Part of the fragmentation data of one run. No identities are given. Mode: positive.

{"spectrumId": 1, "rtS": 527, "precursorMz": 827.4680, "mass": [425.2144, 426.2173, 427.2206], "ab": [100, 24, 4]}

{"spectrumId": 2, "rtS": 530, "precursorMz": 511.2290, "mass": [313.2123, 329.2018, 329.2174, 339.2875, 340.2891, 397.2698, 413.2737, 481.3329, 483.3167, 495.3453], "ab": [21, 38, 29, 100, 27, 23, 41, 39, 29, 81]}

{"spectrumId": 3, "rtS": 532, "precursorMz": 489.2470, "mass": [105.0707, 106.0744, 119.0503], "ab": [100, 10, 20]}

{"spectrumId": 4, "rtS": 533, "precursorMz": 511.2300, "mass": [155.0106, 329.2085, 339.2892, 340.2915, 413.2646, 463.3203, 481.3296, 482.3308, 495.3471, 496.3463], "ab": [14, 28, 100, 35, 16, 22, 65, 15, 23, 15]}

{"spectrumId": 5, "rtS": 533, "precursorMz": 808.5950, "mass": [184.0745, 650.4352, 651.4407, 690.4700, 691.4718, 772.5467, 773.5484, 790.5562, 791.5624, 794.5285], "ab": [100, 19, 9, 16, 7, 16, 6, 35, 16, 11]}

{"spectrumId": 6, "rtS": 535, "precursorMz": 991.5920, "mass": [650.5050, 813.4243], "ab": [96, 100]}

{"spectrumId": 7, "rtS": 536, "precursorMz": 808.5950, "mass": [184.0735, 650.4402, 651.4396, 772.5427, 773.5528, 790.5519, 790.5916, 791.5582, 792.5134, 794.5315], "ab": [100, 18, 9, 15, 7, 25, 5, 14, 5, 17]}

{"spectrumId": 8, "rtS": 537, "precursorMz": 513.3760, "mass": [261.1468, 313.2159, 329.2092, 340.2922, 413.2664, 463.3164, 481.3281, 482.3298, 495.3424, 496.3467], "ab": [23, 73, 32, 26, 39, 27, 100, 43, 52, 25]}

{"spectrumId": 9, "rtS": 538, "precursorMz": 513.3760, "mass": [313.2151, 340.2932, 343.2249, 413.2681, 463.3138, 481.3292, 482.3351, 495.3476, 496.3463, 497.3604], "ab": [34, 39, 22, 32, 25, 100, 37, 66, 24, 23]}

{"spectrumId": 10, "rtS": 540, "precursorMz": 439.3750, "mass": [123.0819, 147.1163, 201.1632, 205.1597, 219.1747, 220.1788, 357.1405, 421.3468], "ab": [4, 4, 4, 9, 100, 18, 7, 5]}

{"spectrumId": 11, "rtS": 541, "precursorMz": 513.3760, "mass": [245.1508, 329.2070, 340.2945, 381.2807, 397.2692, 398.2736, 413.2708, 481.3268, 482.3329, 495.3455], "ab": [27, 42, 48, 100, 81, 26, 47, 87, 54, 75]}

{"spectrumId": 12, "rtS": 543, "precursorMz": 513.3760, "mass": [177.0879, 313.2730, 329.2081, 340.2873, 397.2755, 413.2648, 481.3334, 495.3428, 497.3491, 497.3797], "ab": [44, 48, 44, 59, 100, 70, 80, 74, 47, 47]}

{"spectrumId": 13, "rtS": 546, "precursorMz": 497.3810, "mass": [313.2163, 329.2106, 345.2396, 371.1635, 381.2760, 382.2793, 397.2690, 465.3367, 479.3532, 480.3569], "ab": [19, 12, 17, 15, 52, 20, 31, 40, 100, 40]}

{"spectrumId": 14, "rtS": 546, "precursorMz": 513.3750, "mass": [313.2159, 329.2065, 340.2933, 379.2585, 381.2760, 397.2697, 413.2665, 481.3287, 482.3297, 495.3432], "ab": [43, 29, 22, 30, 26, 70, 51, 100, 42, 58]}

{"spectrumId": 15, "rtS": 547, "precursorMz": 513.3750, "mass": [229.1204, 313.2138, 329.2084, 381.2749, 397.2714, 413.2652, 481.3296, 482.3307, 495.3534, 497.3569], "ab": [32, 37, 36, 56, 56, 49, 100, 42, 28, 26]}

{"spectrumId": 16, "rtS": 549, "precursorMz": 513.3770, "mass": [329.2152, 381.2755, 397.2712, 413.2668, 414.2668, 415.2789, 481.3288, 482.3319, 495.3468, 496.3497], "ab": [31, 56, 63, 63, 21, 24, 100, 30, 55, 28]}

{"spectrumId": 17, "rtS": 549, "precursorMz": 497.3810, "mass": [259.1662, 313.2158, 329.2117, 345.2388, 381.2778, 382.2783, 397.2707, 465.3311, 479.3515, 480.3498], "ab": [12, 17, 12, 13, 24, 14, 42, 27, 100, 23]}

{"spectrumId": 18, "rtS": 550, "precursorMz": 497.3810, "mass": [329.2073, 381.2776, 397.2745, 398.2761, 439.3316, 465.3367, 466.3416, 467.3439, 479.3506, 480.3518], "ab": [24, 24, 21, 20, 9, 33, 16, 9, 100, 47]}

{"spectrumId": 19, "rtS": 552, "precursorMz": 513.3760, "mass": [345.2032, 381.2728, 381.2894, 397.2714, 413.2728, 463.3213, 481.3319, 482.3349, 495.3447, 497.3590], "ab": [22, 21, 24, 37, 37, 28, 100, 23, 42, 36]}

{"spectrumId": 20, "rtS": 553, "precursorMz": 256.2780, "mass": [57.0719, 71.0844, 81.0695, 88.0746, 95.0870, 102.0909, 109.1030, 116.1063, 144.1402, 240.2621], "ab": [35, 32, 36, 87, 33, 100, 47, 68, 29, 48]}

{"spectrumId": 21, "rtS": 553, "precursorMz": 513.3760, "mass": [343.2259, 413.2657, 439.3205, 457.3222, 481.3276, 482.3293, 483.3473, 495.3425, 497.3508, 497.3750], "ab": [26, 27, 26, 27, 100, 35, 47, 66, 29, 26]}

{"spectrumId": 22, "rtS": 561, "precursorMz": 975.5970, "mass": [974.5258, 975.5633, 975.7281], "ab": [1, 100, 1]}

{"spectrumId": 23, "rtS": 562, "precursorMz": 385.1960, "mass": [95.0836, 105.0718, 109.1015, 121.1021, 324.3252, 343.1295, 343.2502, 345.2800, 347.2488, 368.3853], "ab": [75, 60, 41, 32, 73, 72, 36, 35, 34, 100]}

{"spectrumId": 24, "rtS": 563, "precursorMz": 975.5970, "mass": [974.5447, 975.4519, 975.5639, 975.7172], "ab": [1, 1, 100, 1]}

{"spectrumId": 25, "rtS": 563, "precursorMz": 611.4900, "mass": [241.1959, 259.2054, 260.2080, 333.2423, 334.2477, 335.2560, 336.2639, 519.4169, 593.4560, 594.4581], "ab": [28, 64, 17, 83, 21, 100, 23, 28, 59, 41]}

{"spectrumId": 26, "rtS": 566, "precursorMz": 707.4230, "mass": [706.4993, 707.3969, 707.4849], "ab": [1, 100, 5]}

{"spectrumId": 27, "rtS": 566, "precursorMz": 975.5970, "mass": [974.5554, 975.4664, 975.5640, 975.6597], "ab": [1, 1, 100, 1]}

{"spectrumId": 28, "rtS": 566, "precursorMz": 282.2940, "mass": [81.0688, 83.0847, 97.1015, 109.1036, 111.1178, 114.0914, 121.1006, 135.1165, 247.2409, 265.2484], "ab": [34, 61, 40, 28, 39, 28, 29, 34, 100, 78]}

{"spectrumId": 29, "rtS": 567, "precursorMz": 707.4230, "mass": [706.5123, 706.6251, 707.3968, 707.4863, 707.5236, 707.6298], "ab": [3, 1, 100, 5, 2, 1]}

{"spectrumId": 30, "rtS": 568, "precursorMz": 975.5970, "mass": [974.5510, 975.4424, 975.5646, 975.7065, 975.7610], "ab": [2, 1, 100, 1, 1]}

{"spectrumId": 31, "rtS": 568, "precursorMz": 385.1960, "mass": [105.0701, 109.1013, 111.0374, 136.1208, 159.1178, 167.0425, 324.3217, 343.2578, 368.3047, 371.2888], "ab": [38, 28, 31, 33, 46, 44, 100, 29, 30, 45]}

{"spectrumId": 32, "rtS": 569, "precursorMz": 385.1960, "mass": [105.0697, 121.0276, 149.0243, 171.0953, 313.2835, 324.3294, 325.3385, 343.1346, 350.4008, 366.3299], "ab": [100, 38, 55, 38, 51, 75, 88, 50, 52, 65]}

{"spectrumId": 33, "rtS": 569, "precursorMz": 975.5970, "mass": [263.1490, 309.2611, 367.2676, 385.1743, 547.3893, 575.2365, 663.4085, 747.3750, 894.5524, 958.1819], "ab": [67, 78, 42, 74, 72, 61, 46, 62, 70, 100]}

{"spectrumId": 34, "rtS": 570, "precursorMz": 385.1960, "mass": [56.0586, 74.9715, 93.0709, 105.0695, 173.1361, 186.9458, 234.7367, 314.8738, 324.3210, 325.3193], "ab": [39, 85, 35, 100, 36, 53, 35, 46, 48, 38]}

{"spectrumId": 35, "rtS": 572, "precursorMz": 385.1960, "mass": [55.0503, 105.0707, 149.0167, 149.1264, 199.0247, 324.3271, 343.1262, 349.2717], "ab": [28, 39, 34, 29, 24, 100, 28, 25]}

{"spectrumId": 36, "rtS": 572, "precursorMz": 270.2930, "mass": [57.0690, 71.0860, 102.0895, 116.1076, 158.1552, 159.1568], "ab": [6, 13, 6, 5, 100, 6]}

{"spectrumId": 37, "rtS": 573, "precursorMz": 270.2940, "mass": [71.0861, 158.1545, 159.1585], "ab": [12, 100, 11]}

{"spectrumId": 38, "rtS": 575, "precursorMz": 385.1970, "mass": [95.0861, 105.0723, 107.9652, 125.0982, 155.1063, 244.1648, 276.2788, 324.3244, 343.1288, 369.2751], "ab": [68, 26, 39, 37, 23, 51, 26, 100, 38, 41]}

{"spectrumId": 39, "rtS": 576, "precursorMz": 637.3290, "mass": [283.2645, 525.1788, 581.2418, 582.2442, 583.2497], "ab": [5, 15, 100, 31, 8]}

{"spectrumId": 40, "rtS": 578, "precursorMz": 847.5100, "mass": [846.4889, 846.6459, 847.4805, 847.5679, 847.6237, 847.6837], "ab": [3, 1, 100, 2, 1, 1]}

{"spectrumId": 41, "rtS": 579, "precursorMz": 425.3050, "mass": [365.1951, 366.1958, 385.1788, 386.1812], "ab": [28, 7, 100, 22]}

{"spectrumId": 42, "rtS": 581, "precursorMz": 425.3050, "mass": [281.1346, 301.1405, 315.1207, 365.1946, 366.1967, 385.1778, 386.1817, 387.1796], "ab": [5, 8, 7, 33, 6, 100, 25, 5]}

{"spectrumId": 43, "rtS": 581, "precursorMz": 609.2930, "mass": [89.0604, 133.0860, 221.0838, 281.0520, 283.2626, 355.0702, 356.0705, 385.1801, 591.2585, 592.2672], "ab": [22, 28, 20, 16, 19, 100, 33, 24, 74, 24]}

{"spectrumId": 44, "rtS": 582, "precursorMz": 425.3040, "mass": [281.1335, 301.1388, 315.1209, 365.1924, 366.1970, 385.1786, 386.1800, 387.1766], "ab": [7, 6, 5, 32, 9, 100, 21, 7]}

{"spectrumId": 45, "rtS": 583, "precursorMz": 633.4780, "mass": [179.0779, 617.4189], "ab": [72, 100]}

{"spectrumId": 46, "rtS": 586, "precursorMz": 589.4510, "mass": [261.2196, 313.2704, 335.2578, 355.0713, 385.1783, 447.2666, 527.1205, 547.4665, 573.3950, 573.4943], "ab": [55, 79, 100, 31, 39, 29, 45, 47, 36, 55]}

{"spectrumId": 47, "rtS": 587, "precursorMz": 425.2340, "mass": [281.1379, 287.1990, 315.1197, 365.1935, 366.1982, 383.2361, 385.1781, 385.2363, 386.1830, 387.1805], "ab": [6, 6, 5, 38, 8, 8, 100, 5, 23, 9]}

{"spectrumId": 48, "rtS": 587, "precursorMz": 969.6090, "mass": [968.5510, 968.6005, 968.6708, 969.4576, 969.5743, 969.6760, 969.7419], "ab": [1, 1, 1, 1, 100, 4, 1]}

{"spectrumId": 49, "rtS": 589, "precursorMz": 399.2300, "mass": [156.1385, 185.0814, 199.0733, 243.0723, 283.2616, 296.2941, 299.1617, 300.1429, 357.1484, 358.1538], "ab": [100, 43, 54, 48, 47, 53, 37, 29, 50, 29]}

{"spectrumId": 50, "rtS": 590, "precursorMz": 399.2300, "mass": [57.0692, 100.0766, 156.1396, 199.0724, 243.0733, 283.2651, 296.2955, 299.1622, 300.1416, 357.1444], "ab": [24, 24, 100, 25, 40, 29, 22, 19, 30, 28]}

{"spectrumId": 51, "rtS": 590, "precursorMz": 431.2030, "mass": [108.0822, 149.0245, 156.1400, 210.0924, 243.0723, 244.0811, 311.2976, 332.1135, 355.2842, 367.2381], "ab": [12, 13, 40, 30, 100, 78, 15, 17, 15, 76]}

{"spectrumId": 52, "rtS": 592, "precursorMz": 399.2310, "mass": [156.1386, 185.0833, 199.0745, 243.0743, 283.2614, 296.2947, 299.1618, 311.2942, 357.1468, 358.1449], "ab": [83, 51, 96, 39, 85, 91, 80, 34, 100, 33]}

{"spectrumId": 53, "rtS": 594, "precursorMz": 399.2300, "mass": [156.1373, 171.1387, 185.0809, 199.0737, 283.2626, 296.2946, 299.1630, 311.2934, 357.1462, 358.1489], "ab": [54, 28, 34, 100, 57, 72, 31, 26, 75, 36]}

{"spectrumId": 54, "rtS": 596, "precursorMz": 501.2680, "mass": [459.3015, 460.2288, 461.1736, 461.3088, 461.3607, 462.3636, 463.1743, 463.1996, 463.3370, 463.3726], "ab": [28, 22, 24, 38, 100, 39, 25, 45, 22, 83]}

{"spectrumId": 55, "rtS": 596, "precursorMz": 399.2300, "mass": [101.0953, 156.1410, 185.0822, 199.0738, 283.2647, 296.2951, 299.1634, 311.2965, 357.1452, 358.1516], "ab": [26, 52, 46, 100, 35, 43, 51, 48, 64, 32]}

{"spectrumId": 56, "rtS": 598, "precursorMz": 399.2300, "mass": [185.0822, 199.0721, 243.0731, 283.2635, 296.2949, 299.1605, 311.2939, 357.1479, 358.1487, 380.3550], "ab": [49, 100, 36, 46, 57, 34, 58, 78, 34, 38]}

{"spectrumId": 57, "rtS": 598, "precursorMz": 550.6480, "mass": [313.1816, 371.1652, 385.1784, 509.3165, 509.3880], "ab": [54, 24, 100, 20, 22]}

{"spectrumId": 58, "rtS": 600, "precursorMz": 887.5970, "mass": [591.2594, 592.2643, 593.2659, 608.2665, 609.2681, 610.2697, 804.5533, 869.5574, 870.5560, 871.5604], "ab": [100, 39, 9, 11, 92, 36, 16, 52, 25, 9]}

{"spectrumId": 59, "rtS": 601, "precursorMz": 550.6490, "mass": [133.0889, 293.2083, 313.1811, 371.1645, 385.1785, 509.3061, 509.3813, 511.3397], "ab": [37, 36, 68, 29, 100, 36, 54, 32]}

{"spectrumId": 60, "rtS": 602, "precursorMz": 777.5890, "mass": [184.0730, 371.1597, 551.3923, 595.4665, 596.4730, 719.4664, 720.4689, 721.4709, 739.5647, 758.5602], "ab": [80, 12, 11, 36, 25, 100, 46, 13, 19, 25]}

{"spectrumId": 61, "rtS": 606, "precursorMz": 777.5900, "mass": [184.0734, 595.4752, 596.4737, 693.4708, 715.3740, 719.4604, 720.4680, 721.4736, 739.5532, 758.5495], "ab": [100, 41, 23, 17, 12, 86, 46, 14, 21, 20]}

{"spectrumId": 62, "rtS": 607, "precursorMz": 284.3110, "mass": [88.0761, 102.0914, 116.1080, 240.2363], "ab": [100, 100, 50, 40]}

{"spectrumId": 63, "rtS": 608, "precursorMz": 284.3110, "mass": [88.0757, 102.0921, 240.2313], "ab": [100, 55, 57]}

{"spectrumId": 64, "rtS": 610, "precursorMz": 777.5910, "mass": [146.9806, 184.0736, 185.0795, 595.4724, 693.4754, 715.3749, 719.4622, 720.4625, 721.4629, 739.5532], "ab": [15, 100, 8, 43, 17, 24, 92, 43, 16, 19]}

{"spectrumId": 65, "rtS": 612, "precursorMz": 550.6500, "mass": [313.1802, 371.1588, 385.1758, 509.3818, 510.3661], "ab": [100, 20, 61, 45, 28]}

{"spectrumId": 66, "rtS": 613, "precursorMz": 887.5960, "mass": [591.2603, 592.2631, 608.2589, 609.2700, 610.2750, 611.2774, 853.4767, 869.5557, 870.5582, 871.4838], "ab": [90, 43, 13, 100, 43, 11, 13, 43, 30, 11]}

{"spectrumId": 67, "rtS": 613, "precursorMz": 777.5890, "mass": [146.9860, 184.0728, 595.4744, 596.4817, 692.4972, 719.4586, 720.4626, 721.4706, 739.5697, 758.5545], "ab": [10, 63, 52, 15, 9, 100, 50, 10, 14, 26]}

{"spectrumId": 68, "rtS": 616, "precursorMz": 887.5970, "mass": [591.2601, 592.2618, 608.2604, 609.2699, 610.2737, 804.5480, 853.4764, 869.5520, 870.5607, 871.5577], "ab": [83, 30, 14, 100, 44, 9, 11, 39, 26, 10]}

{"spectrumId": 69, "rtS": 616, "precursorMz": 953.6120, "mass": [952.5114, 952.5665, 952.6533, 953.5803, 953.6736, 953.7608], "ab": [1, 1, 1, 100, 14, 1]}

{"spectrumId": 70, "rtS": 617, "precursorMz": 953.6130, "mass": [952.6545, 953.4890, 953.5798, 953.6760], "ab": [1, 1, 100, 13]}

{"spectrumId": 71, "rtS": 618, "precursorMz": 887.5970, "mass": [591.2599, 592.2628, 608.2619, 609.2706, 610.2740, 611.2739, 804.5493, 853.4725, 869.5542, 870.5609], "ab": [82, 37, 12, 100, 44, 10, 11, 12, 31, 25]}

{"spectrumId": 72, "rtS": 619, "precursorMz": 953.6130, "mass": [952.5414, 952.5836, 952.6623, 953.5797, 953.6789], "ab": [1, 1, 1, 100, 12]}

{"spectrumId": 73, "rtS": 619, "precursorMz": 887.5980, "mass": [591.2597, 592.2639, 608.2652, 609.2702, 610.2736, 611.2711, 804.5525, 853.4745, 869.5534, 870.5601], "ab": [83, 35, 14, 100, 39, 10, 8, 14, 40, 23]}

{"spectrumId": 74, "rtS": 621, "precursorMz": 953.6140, "mass": [145.9801, 385.1800, 867.6281, 867.6824], "ab": [94, 86, 79, 100]}

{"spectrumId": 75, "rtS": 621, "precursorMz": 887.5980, "mass": [591.2606, 592.2645, 593.2638, 608.2611, 609.2716, 610.2729, 804.5493, 853.4684, 869.5558, 870.5597], "ab": [85, 42, 10, 13, 100, 39, 10, 14, 38, 26]}

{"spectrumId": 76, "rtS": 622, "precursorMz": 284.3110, "mass": [116.1076], "ab": [100]}

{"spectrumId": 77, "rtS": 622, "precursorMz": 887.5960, "mass": [591.2585, 592.2647, 608.2634, 609.2717, 610.2724, 611.2737, 773.4084, 853.4745, 869.5573, 870.5561], "ab": [83, 36, 17, 100, 37, 12, 9, 12, 36, 23]}

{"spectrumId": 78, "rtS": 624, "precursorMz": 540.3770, "mass": [371.1649], "ab": [100]}

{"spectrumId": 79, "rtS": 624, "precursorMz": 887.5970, "mass": [591.2614, 592.2637, 608.2643, 609.2701, 610.2729, 611.2766, 804.5504, 853.4743, 869.5558, 870.5635], "ab": [84, 37, 11, 100, 44, 12, 10, 12, 41, 25]}

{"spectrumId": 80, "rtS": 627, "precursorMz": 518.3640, "mass": [479.2723], "ab": [100]}

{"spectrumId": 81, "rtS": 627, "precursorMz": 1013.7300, "mass": [927.6347, 928.6560], "ab": [100, 82]}

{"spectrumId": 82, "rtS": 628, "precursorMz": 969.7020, "mass": [969.5784, 969.6694, 969.7606], "ab": [1, 100, 3]}

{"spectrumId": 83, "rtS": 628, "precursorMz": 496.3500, "mass": [371.1626, 401.2277], "ab": [100, 68]}

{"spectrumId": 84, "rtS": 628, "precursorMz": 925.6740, "mass": [925.5466, 925.6424, 925.7341], "ab": [1, 100, 3]}

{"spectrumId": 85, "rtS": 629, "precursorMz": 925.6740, "mass": [925.5456, 925.6425, 925.7338], "ab": [1, 100, 3]}

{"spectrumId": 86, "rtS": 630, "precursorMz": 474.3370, "mass": [363.1732, 419.2374], "ab": [100, 24]}

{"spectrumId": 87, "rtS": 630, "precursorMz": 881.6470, "mass": [881.5300, 881.6177, 881.7079], "ab": [1, 100, 3]}

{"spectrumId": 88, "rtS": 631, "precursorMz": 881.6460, "mass": [881.5266, 881.6168, 881.7080], "ab": [1, 100, 3]}

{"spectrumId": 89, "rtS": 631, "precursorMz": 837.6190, "mass": [837.5061, 837.5908, 837.6748], "ab": [1, 100, 3]}

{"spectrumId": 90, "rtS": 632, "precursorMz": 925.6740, "mass": [839.5946, 840.5946], "ab": [100, 52]}

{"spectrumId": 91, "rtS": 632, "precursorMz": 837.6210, "mass": [837.5052, 837.5912, 837.6801], "ab": [1, 100, 3]}

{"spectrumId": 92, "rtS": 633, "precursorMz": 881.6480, "mass": [795.5708, 799.5324], "ab": [100, 84]}

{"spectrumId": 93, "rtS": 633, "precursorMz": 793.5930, "mass": [793.4843, 793.5650, 793.6487], "ab": [1, 100, 3]}

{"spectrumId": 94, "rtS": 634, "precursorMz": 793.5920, "mass": [793.4810, 793.5649, 793.6511], "ab": [1, 100, 3]}

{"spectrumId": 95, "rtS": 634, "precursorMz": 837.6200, "mass": [837.4724, 837.5914, 837.6800], "ab": [1, 100, 3]}

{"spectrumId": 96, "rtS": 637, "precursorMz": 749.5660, "mass": [748.5200, 749.4555, 749.5385, 749.6188], "ab": [1, 1, 100, 3]}

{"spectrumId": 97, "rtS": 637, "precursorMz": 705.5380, "mass": [705.4391, 705.5125, 705.5949], "ab": [1, 100, 3]}

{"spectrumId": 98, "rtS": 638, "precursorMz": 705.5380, "mass": [607.3931, 663.4540], "ab": [89, 100]}

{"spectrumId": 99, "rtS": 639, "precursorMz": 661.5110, "mass": [551.3273, 607.3913, 608.3947], "ab": [59, 100, 40]}

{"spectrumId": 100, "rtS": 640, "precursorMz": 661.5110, "mass": [495.2664, 551.3290, 552.3319, 607.3909, 608.3943], "ab": [17, 61, 20, 100, 42]}

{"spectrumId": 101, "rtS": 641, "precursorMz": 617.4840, "mass": [617.3926, 617.4601, 617.5349], "ab": [1, 100, 3]}

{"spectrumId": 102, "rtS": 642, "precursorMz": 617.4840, "mass": [617.1435, 617.3832, 617.4603, 617.5352], "ab": [1, 1, 100, 3]}

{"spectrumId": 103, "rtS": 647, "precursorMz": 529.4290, "mass": [105.0006, 449.1704, 487.2326, 488.2331, 489.2328, 489.4507], "ab": [22, 16, 100, 62, 22, 17]}

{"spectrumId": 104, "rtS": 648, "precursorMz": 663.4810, "mass": [495.2641, 496.2726, 551.3283, 552.3312, 553.3326, 607.3903, 608.3926, 609.3978], "ab": [21, 6, 63, 25, 4, 100, 45, 9]}

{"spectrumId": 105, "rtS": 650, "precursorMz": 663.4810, "mass": [495.2654, 496.2712, 551.3292, 552.3298, 553.3369, 607.3915, 608.3944, 609.3895], "ab": [17, 6, 60, 22, 5, 100, 42, 7]}

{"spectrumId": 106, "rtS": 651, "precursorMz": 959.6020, "mass": [959.4687, 959.5701, 959.6578, 959.7310], "ab": [1, 100, 2, 2]}

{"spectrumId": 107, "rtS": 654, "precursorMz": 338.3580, "mass": [256.2636, 257.2668, 298.3078], "ab": [100, 19, 4]}

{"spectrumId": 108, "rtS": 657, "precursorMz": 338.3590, "mass": [256.2635, 257.2668], "ab": [100, 17]}

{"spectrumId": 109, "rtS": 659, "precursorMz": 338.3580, "mass": [256.2638, 257.2666, 298.3153], "ab": [100, 20, 5]}

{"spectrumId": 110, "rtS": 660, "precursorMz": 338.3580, "mass": [256.2635, 257.2665, 298.3101], "ab": [100, 18, 6]}

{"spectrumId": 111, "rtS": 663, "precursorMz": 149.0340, "mass": [67.0293, 81.0687, 93.0701, 105.9537, 106.9561, 107.0609, 108.0411, 115.9640, 120.0629, 124.9674], "ab": [63, 33, 32, 52, 56, 25, 23, 100, 32, 26]}

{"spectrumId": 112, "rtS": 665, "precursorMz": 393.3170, "mass": [71.0852, 97.1012, 149.0241, 150.0285, 151.0328, 167.0352, 168.0406, 281.1752, 354.3735, 355.3758], "ab": [13, 6, 85, 52, 9, 17, 9, 11, 100, 19]}

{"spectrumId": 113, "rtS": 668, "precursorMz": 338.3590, "mass": [83.0861, 95.0861, 97.1019, 111.1175, 135.1176, 149.1329, 256.2638, 303.3049, 321.3163, 322.3187], "ab": [42, 29, 52, 34, 35, 27, 26, 79, 100, 27]}

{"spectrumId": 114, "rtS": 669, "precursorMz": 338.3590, "mass": [83.0860, 95.0859, 97.1018, 109.1018, 111.1178, 135.1175, 149.1333, 303.3050, 321.3155, 322.3192], "ab": [38, 29, 50, 25, 31, 32, 27, 81, 100, 28]}

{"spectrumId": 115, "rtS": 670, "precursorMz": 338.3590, "mass": [83.0861, 95.0865, 97.1019, 111.1178, 114.0919, 135.1181, 149.1334, 303.3053, 321.3164, 322.3189], "ab": [46, 30, 51, 35, 27, 38, 29, 87, 100, 28]}

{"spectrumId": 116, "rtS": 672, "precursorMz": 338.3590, "mass": [81.0707, 83.0860, 97.1020, 109.1020, 111.1177, 135.1172, 149.1340, 256.2632, 303.3053, 321.3150], "ab": [27, 46, 54, 30, 33, 36, 29, 53, 83, 100]}

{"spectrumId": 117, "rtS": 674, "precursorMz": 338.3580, "mass": [83.0858, 97.1017, 109.1024, 111.1181, 121.1021, 135.1181, 256.2637, 303.3053, 321.3154, 322.3191], "ab": [37, 46, 22, 31, 25, 29, 72, 86, 100, 24]}

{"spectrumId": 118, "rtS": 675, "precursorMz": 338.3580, "mass": [83.0862, 95.0859, 97.1019, 109.1022, 111.1178, 135.1167, 256.2637, 303.3040, 321.3143, 322.3190], "ab": [36, 27, 44, 28, 36, 28, 80, 81, 100, 28]}

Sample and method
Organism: Camellia sinensis
Run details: material: green tea
Study: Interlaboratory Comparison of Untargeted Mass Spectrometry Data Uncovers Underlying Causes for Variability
